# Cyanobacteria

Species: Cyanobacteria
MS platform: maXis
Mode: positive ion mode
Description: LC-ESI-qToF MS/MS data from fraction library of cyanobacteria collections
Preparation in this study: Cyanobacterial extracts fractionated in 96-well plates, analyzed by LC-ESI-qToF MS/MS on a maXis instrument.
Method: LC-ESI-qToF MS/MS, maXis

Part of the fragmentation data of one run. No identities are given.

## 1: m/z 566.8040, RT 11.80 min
Mass = 66.970; 107.071; 138.048; 158.964; 159.969; 160.967; 206.795; 214.973; 226.952; 229.001; 230.929; 232.104; 254.292; 268.297; 277.171; 284.300; 294.935; 310.307; 362.928; 363.929; 364.940; 395.800; 430.912; 431.916; 432.923; 454.851; 466.524; 497.261; 498.902; 507.192; 510.566; 523.225; 562.591; 563.373; 563.593; 564.616
Intensity = 5; 5; 5; 16; 5; 4; 5; 5; 100; 5; 4; 4; 5; 7; 4; 4; 24; 5; 98; 6; 5; 5; 64; 10; 6; 4; 6; 4; 17; 4; 6; 7; 5; 5; 6; 13

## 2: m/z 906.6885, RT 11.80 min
Mass = 158.960; 226.953; 228.951; 238.763; 245.130; 273.911; 294.944; 311.295; 322.875; 329.242; 329.712; 362.926; 363.915; 405.135; 428.897; 430.913; 465.227; 498.907; 505.222; 522.599; 547.270; 566.897; 567.889; 575.250; 576.273; 613.240; 631.267; 632.263; 634.867; 635.881; 702.867; 704.859; 770.863; 838.898; 903.571; 904.561
Intensity = 12; 100; 14; 8; 8; 8; 15; 8; 8; 8; 12; 35; 9; 9; 9; 28; 8; 14; 7; 7; 11; 18; 9; 13; 11; 12; 12; 12; 32; 10; 11; 8; 29; 9; 14; 11

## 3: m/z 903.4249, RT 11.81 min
Mass = 156.987; 158.964; 175.941; 217.111; 224.933; 226.951; 296.192; 298.911; 325.067; 328.131; 362.924; 388.895; 430.910; 431.921; 437.150; 447.921; 466.532; 477.223; 492.246; 523.605; 524.835; 537.216; 538.250; 542.942; 547.267; 564.263; 565.240; 566.888; 634.876; 702.531; 702.864; 770.628; 770.845; 860.932; 871.527; 899.566
Intensity = 10; 18; 9; 10; 10; 100; 10; 10; 10; 11; 24; 10; 30; 12; 12; 10; 11; 9; 10; 9; 10; 10; 10; 9; 10; 19; 10; 30; 40; 11; 25; 10; 16; 9; 11; 10

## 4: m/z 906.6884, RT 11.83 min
Mass = 141.919; 158.966; 226.951; 245.118; 294.945; 362.926; 367.278; 372.172; 398.207; 430.912; 437.142; 461.234; 463.185; 491.124; 498.905; 498.948; 503.245; 515.892; 520.267; 547.257; 552.502; 566.891; 575.584; 592.241; 606.299; 634.874; 636.863; 670.379; 675.112; 702.864; 703.862; 770.857; 771.866; 838.837; 903.567; 904.560
Intensity = 10; 11; 100; 7; 17; 56; 8; 9; 10; 20; 8; 10; 8; 8; 12; 9; 8; 9; 8; 8; 7; 28; 8; 7; 8; 33; 7; 7; 8; 21; 9; 17; 9; 11; 10; 12

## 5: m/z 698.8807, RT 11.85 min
Mass = 131.958; 146.119; 158.963; 226.953; 227.957; 265.966; 294.941; 308.863; 311.294; 312.293; 313.294; 323.261; 362.928; 427.123; 430.754; 430.910; 431.117; 498.896; 518.549; 533.285; 561.318; 566.888; 567.895; 568.393; 582.446; 590.291; 627.698; 631.373; 634.878; 659.296; 664.441; 668.840; 671.085; 696.653
Intensity = 7; 7; 24; 100; 7; 10; 20; 7; 16; 7; 6; 9; 28; 7; 7; 61; 9; 29; 7; 6; 7; 34; 6; 9; 6; 6; 7; 6; 14; 6; 6; 6; 8; 12

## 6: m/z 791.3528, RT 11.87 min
Mass = 218.927; 226.952; 243.970; 259.173; 294.931; 324.204; 362.924; 430.929; 431.917; 466.534; 498.906; 515.891; 517.237; 520.533; 530.519; 533.249; 533.287; 534.254; 535.252; 535.294; 539.161; 565.244; 566.880; 575.268; 591.483; 593.273; 594.026; 595.273; 625.075; 649.879; 651.852; 657.567; 657.843; 757.027; 788.671; 789.849
Intensity = 17; 67; 13; 15; 17; 13; 21; 33; 13; 13; 13; 25; 13; 13; 13; 60; 30; 18; 21; 19; 13; 13; 13; 19; 14; 100; 15; 41; 14; 15; 29; 13; 13; 15; 16; 13

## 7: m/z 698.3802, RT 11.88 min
Mass = 158.966; 176.983; 226.951; 282.318; 285.277; 294.948; 311.295; 311.373; 311.935; 312.294; 323.012; 354.899; 362.929; 420.896; 424.685; 426.035; 430.914; 431.908; 432.926; 483.347; 496.961; 498.914; 517.885; 559.887; 561.909; 564.922; 566.894; 566.991; 570.489; 573.473; 585.179; 629.865; 634.878; 635.010; 659.906; 696.647
Intensity = 12; 8; 100; 7; 7; 8; 8; 6; 8; 10; 6; 8; 10; 7; 6; 6; 28; 7; 8; 6; 6; 11; 6; 7; 8; 7; 27; 7; 6; 9; 6; 7; 10; 6; 8; 23

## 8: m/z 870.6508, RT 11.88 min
Mass = 107.971; 158.963; 214.976; 226.951; 238.107; 296.042; 298.915; 329.211; 334.897; 351.224; 352.799; 362.929; 374.885; 430.912; 445.114; 445.714; 466.547; 498.901; 534.279; 537.250; 545.636; 547.278; 566.892; 592.255; 593.284; 594.290; 595.293; 634.883; 636.927; 645.503; 702.856; 733.372; 836.068; 867.584; 868.457; 868.568
Intensity = 13; 10; 9; 100; 9; 10; 9; 10; 10; 9; 9; 16; 11; 18; 9; 9; 10; 15; 18; 9; 9; 9; 28; 15; 20; 20; 11; 18; 9; 9; 14; 10; 11; 14; 9; 11

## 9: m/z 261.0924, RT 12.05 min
Mass = 63.929; 74.913; 107.076; 158.124; 162.108; 178.987; 180.985; 181.987; 188.976; 200.883; 215.136; 220.053; 232.104; 239.244; 252.969; 259.024; 259.074; 259.118
Intensity = 45; 42; 51; 47; 41; 52; 100; 51; 45; 49; 44; 42; 49; 66; 51; 87; 63; 65

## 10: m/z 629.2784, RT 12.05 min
Mass = 109.084; 123.118; 127.150; 186.911; 226.954; 227.981; 248.940; 249.160; 259.922; 277.178; 287.166; 311.301; 341.365; 354.007; 357.155; 362.922; 413.291; 425.144; 426.149; 427.839; 430.918; 464.541; 490.892; 491.042; 500.911; 514.687; 535.116; 563.461; 592.474; 596.360; 608.665; 625.268; 625.631; 626.427; 626.469; 626.658
Intensity = 29; 41; 35; 33; 62; 30; 35; 30; 29; 29; 32; 30; 33; 32; 28; 62; 32; 29; 31; 37; 100; 29; 30; 30; 30; 28; 37; 28; 28; 34; 28; 29; 54; 32; 41; 83

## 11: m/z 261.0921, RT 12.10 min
Mass = 90.981; 102.120; 111.036; 130.856; 178.985; 188.232; 188.981; 190.906; 190.990; 236.872; 240.803; 259.027; 259.108; 259.128
Intensity = 39; 41; 36; 32; 49; 37; 49; 36; 30; 42; 34; 40; 37; 100

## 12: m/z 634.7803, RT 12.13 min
Mass = 101.045; 115.978; 146.083; 158.885; 158.965; 220.236; 226.952; 228.956; 255.297; 268.304; 284.262; 298.910; 337.362; 362.841; 362.926; 363.932; 366.001; 430.911; 431.915; 432.920; 434.931; 447.289; 462.248; 483.535; 492.563; 498.906; 536.573; 566.888; 567.449; 573.342; 587.364; 590.760; 598.417; 598.896; 631.441; 632.439
Intensity = 5; 6; 6; 6; 74; 5; 100; 10; 7; 7; 6; 5; 5; 6; 80; 12; 6; 81; 11; 7; 5; 6; 7; 6; 5; 7; 6; 11; 5; 7; 6; 5; 5; 5; 5; 7

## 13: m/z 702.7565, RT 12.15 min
Mass = 158.964; 226.952; 228.956; 294.937; 362.930; 423.196; 430.915; 431.922; 466.544; 498.902; 566.890; 634.883; 670.461; 698.986; 699.505; 699.609; 700.754
Intensity = 19; 51; 6; 7; 23; 5; 100; 13; 9; 30; 29; 11; 4; 9; 5; 6; 5

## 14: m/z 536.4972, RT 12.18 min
Mass = 158.963; 226.954; 231.065; 241.273; 251.158; 254.281; 256.255; 261.796; 265.964; 267.025; 268.968; 269.270; 270.316; 281.287; 282.314; 284.299; 303.133; 319.141; 336.927; 345.011; 362.932; 371.167; 400.951; 482.532; 492.549; 493.557; 495.526; 499.028; 512.359; 520.576; 529.852; 533.339; 533.539; 533.845; 534.341; 534.558
Intensity = 37; 58; 34; 31; 39; 28; 31; 27; 42; 30; 45; 31; 30; 34; 63; 100; 30; 29; 34; 29; 36; 33; 36; 31; 47; 28; 28; 39; 34; 55; 33; 33; 45; 38; 35; 85

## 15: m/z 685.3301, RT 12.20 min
Mass = 54.912; 56.053; 135.002; 158.962; 185.132; 226.953; 235.133; 277.022; 288.191; 288.340; 297.272; 301.209; 352.827; 362.928; 409.383; 430.910; 456.830; 465.196; 465.226; 466.536; 525.313; 547.853; 551.132; 559.253; 566.886; 608.854; 619.566; 625.858; 629.882; 634.868; 682.663; 682.718; 683.435; 683.565; 683.609; 683.718
Intensity = 28; 37; 24; 23; 23; 47; 26; 26; 30; 27; 27; 23; 24; 39; 24; 80; 29; 23; 30; 27; 23; 24; 24; 29; 37; 23; 23; 23; 24; 30; 30; 32; 100; 35; 39; 67

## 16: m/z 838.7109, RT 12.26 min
Mass = 158.962; 167.088; 226.952; 228.955; 274.115; 294.940; 355.266; 362.923; 430.913; 431.911; 432.907; 498.905; 500.906; 566.890; 567.898; 586.441; 634.877; 635.951; 699.817; 702.860; 770.847; 836.544
Intensity = 17; 4; 100; 4; 4; 6; 5; 6; 22; 5; 4; 12; 9; 11; 9; 4; 15; 4; 4; 18; 7; 5

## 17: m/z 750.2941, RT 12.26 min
Mass = 226.954; 693.361; 694.360; 709.380; 710.382; 711.378; 712.381; 713.381; 713.906; 746.842; 747.519; 747.666; 747.852
Intensity = 14; 5; 9; 100; 52; 46; 24; 10; 4; 20; 4; 4; 14

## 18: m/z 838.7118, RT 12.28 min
Mass = 90.977; 158.963; 200.959; 221.182; 226.951; 227.952; 228.961; 249.154; 265.953; 289.904; 291.195; 294.936; 345.226; 362.927; 364.925; 430.911; 431.913; 472.872; 498.901; 527.912; 548.488; 566.895; 566.956; 567.901; 584.412; 587.177; 634.879; 655.271; 702.858; 703.867; 704.878; 757.531; 770.858; 772.679; 776.545; 798.379
Intensity = 6; 15; 6; 6; 100; 8; 6; 6; 5; 6; 5; 11; 7; 14; 5; 11; 7; 6; 7; 5; 5; 28; 7; 10; 6; 7; 14; 6; 32; 6; 10; 5; 7; 5; 6; 5

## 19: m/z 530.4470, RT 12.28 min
Mass = 90.981; 158.964; 226.953; 227.951; 282.892; 291.981; 296.908; 300.206; 300.906; 310.313; 311.123; 329.242; 362.936; 430.913; 497.296; 520.536; 527.565; 528.429; 528.549; 530.442
Intensity = 17; 18; 100; 13; 15; 14; 14; 14; 13; 15; 16; 12; 16; 15; 13; 20; 21; 21; 49; 10

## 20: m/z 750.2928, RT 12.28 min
Mass = 226.952; 693.345; 709.382; 710.383; 711.378; 712.383; 746.842; 747.853
Intensity = 7; 12; 100; 65; 53; 29; 5; 7

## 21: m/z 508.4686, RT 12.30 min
Mass = 151.156; 158.154; 182.116; 207.190; 208.889; 216.935; 226.955; 227.252; 256.266; 257.274; 268.302; 270.307; 270.952; 282.314; 284.305; 294.944; 306.893; 312.976; 341.358; 350.832; 362.952; 371.166; 372.165; 412.386; 413.227; 423.172; 439.146; 440.956; 441.401; 448.440; 467.518; 490.542; 496.007; 505.512; 506.315; 506.528
Intensity = 29; 27; 28; 26; 25; 34; 23; 33; 100; 29; 26; 23; 26; 27; 64; 30; 28; 34; 24; 28; 27; 28; 28; 25; 34; 26; 52; 27; 28; 29; 26; 33; 27; 61; 31; 33

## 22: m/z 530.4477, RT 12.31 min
Mass = 120.988; 124.914; 158.965; 191.033; 224.742; 226.953; 300.924; 308.297; 317.165; 357.886; 362.927; 363.927; 366.902; 428.338; 430.916; 445.239; 469.038; 472.350; 495.847; 527.461; 527.552; 528.462; 528.548
Intensity = 28; 18; 36; 20; 20; 100; 21; 19; 20; 30; 20; 20; 20; 25; 53; 21; 18; 18; 19; 28; 20; 26; 63

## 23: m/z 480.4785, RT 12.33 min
Mass = 144.089; 158.966; 189.047; 215.782; 226.955; 229.272; 242.285; 242.924; 256.272; 256.305; 270.317; 294.951; 298.347; 312.321; 343.123; 367.183; 371.166; 414.109; 415.284; 441.288; 459.310; 477.485; 478.493; 478.541
Intensity = 37; 41; 48; 48; 40; 48; 38; 40; 43; 100; 36; 36; 39; 43; 42; 61; 46; 41; 40; 33; 43; 65; 42; 100

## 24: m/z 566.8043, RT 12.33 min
Mass = 86.074; 90.985; 158.966; 159.971; 162.049; 180.091; 225.261; 226.954; 227.951; 282.313; 283.316; 284.292; 285.311; 294.941; 297.945; 311.316; 362.928; 422.452; 430.919; 431.914; 432.921; 466.540; 467.901; 468.538; 510.562; 520.577; 522.563; 531.765; 534.343; 563.329; 563.839; 564.382; 564.501; 564.598; 564.674; 564.798
Intensity = 7; 8; 60; 7; 9; 7; 8; 81; 7; 10; 6; 6; 7; 20; 6; 7; 100; 7; 53; 13; 8; 7; 6; 6; 10; 6; 6; 10; 6; 9; 6; 12; 6; 19; 8; 6

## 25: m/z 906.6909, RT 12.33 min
Mass = 120.988; 147.127; 158.963; 226.953; 228.953; 294.938; 301.162; 362.929; 430.915; 465.214; 488.875; 498.906; 505.205; 539.290; 553.227; 553.313; 554.215; 566.889; 630.239; 631.246; 632.264; 634.872; 635.902; 660.304; 692.823; 700.924; 767.417; 770.854; 838.840; 872.826; 874.857; 886.099; 902.650; 903.571; 904.566; 904.586
Intensity = 10; 11; 17; 94; 26; 27; 13; 74; 100; 17; 10; 25; 13; 13; 32; 10; 15; 24; 14; 10; 10; 29; 10; 10; 12; 10; 10; 39; 17; 11; 10; 11; 11; 15; 17; 13

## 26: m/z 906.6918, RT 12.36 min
Mass = 128.161; 158.963; 226.742; 226.952; 227.957; 242.948; 263.124; 279.152; 362.923; 413.250; 430.915; 431.328; 449.012; 491.102; 498.898; 505.342; 526.219; 553.216; 554.226; 556.255; 566.883; 572.242; 577.548; 634.874; 660.287; 702.861; 704.862; 770.849; 773.979; 799.593; 838.831; 902.833; 903.589; 903.838; 904.587; 904.685
Intensity = 9; 20; 10; 100; 10; 9; 9; 9; 32; 10; 32; 11; 12; 9; 38; 9; 9; 31; 11; 10; 24; 9; 9; 34; 9; 26; 9; 34; 9; 10; 19; 11; 9; 9; 14; 13

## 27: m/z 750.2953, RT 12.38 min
Mass = 693.348; 709.379; 710.382; 711.378; 712.381; 713.385
Intensity = 6; 100; 41; 46; 22; 4

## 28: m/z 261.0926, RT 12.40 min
Mass = 52.904; 76.108; 150.969; 179.988; 189.977; 190.988; 192.110; 204.818; 259.024; 259.074; 259.142; 259.219; 259.290
Intensity = 77; 75; 83; 79; 94; 87; 71; 81; 81; 100; 92; 90; 79

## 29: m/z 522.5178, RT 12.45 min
Mass = 158.961; 184.893; 205.078; 209.225; 226.948; 228.958; 256.264; 268.265; 270.318; 271.147; 271.328; 282.318; 326.330; 330.843; 331.861; 361.969; 385.163; 404.898; 404.958; 424.228; 430.922; 436.497; 464.518; 476.509; 481.534; 486.754; 503.541; 519.563; 519.799; 519.845; 520.540; 520.666; 522.519
Intensity = 44; 100; 42; 56; 78; 49; 51; 49; 48; 53; 57; 57; 42; 64; 41; 65; 48; 49; 60; 49; 48; 44; 69; 49; 50; 47; 56; 55; 65; 47; 51; 50; 36

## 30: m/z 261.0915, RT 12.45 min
Mass = 90.983; 133.851; 144.113; 147.071; 152.999; 162.084; 178.985; 179.989; 220.135; 252.152; 259.030; 259.127
Intensity = 81; 95; 68; 77; 85; 65; 100; 60; 73; 76; 90; 66

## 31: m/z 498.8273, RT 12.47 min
Mass = 106.095; 158.965; 214.171; 226.918; 226.951; 227.026; 227.953; 228.946; 230.938; 271.324; 294.943; 362.926; 363.918; 495.540; 495.836; 496.828; 496.967; 497.310
Intensity = 4; 29; 5; 5; 100; 6; 9; 4; 5; 4; 7; 25; 4; 7; 4; 5; 4; 5

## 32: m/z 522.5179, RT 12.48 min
Mass = 184.886; 217.104; 219.905; 226.947; 254.284; 268.271; 270.279; 270.311; 280.077; 320.859; 332.071; 385.174; 388.937; 389.852; 394.443; 440.952; 493.110; 494.521; 506.519; 508.299; 519.335; 519.572; 520.312; 520.469; 520.539
Intensity = 89; 46; 44; 90; 56; 60; 62; 73; 59; 100; 43; 49; 45; 65; 50; 56; 49; 49; 67; 71; 32; 49; 48; 39; 65

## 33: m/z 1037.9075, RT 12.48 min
Mass = 119.052; 158.965; 226.951; 227.957; 362.925; 364.936; 387.134; 400.242; 422.876; 430.914; 466.536; 467.198; 469.144; 495.004; 508.540; 523.604; 530.528; 531.529; 533.541; 534.580; 536.578; 566.899; 629.877; 668.298; 702.861; 703.875; 770.854; 771.848; 838.844; 901.786; 906.822; 963.999; 969.797; 974.802; 999.885; 1003.758
Intensity = 7; 29; 57; 7; 34; 7; 7; 7; 7; 26; 14; 9; 9; 9; 24; 7; 100; 52; 7; 7; 10; 7; 7; 8; 7; 7; 14; 7; 14; 7; 10; 7; 8; 10; 14; 8
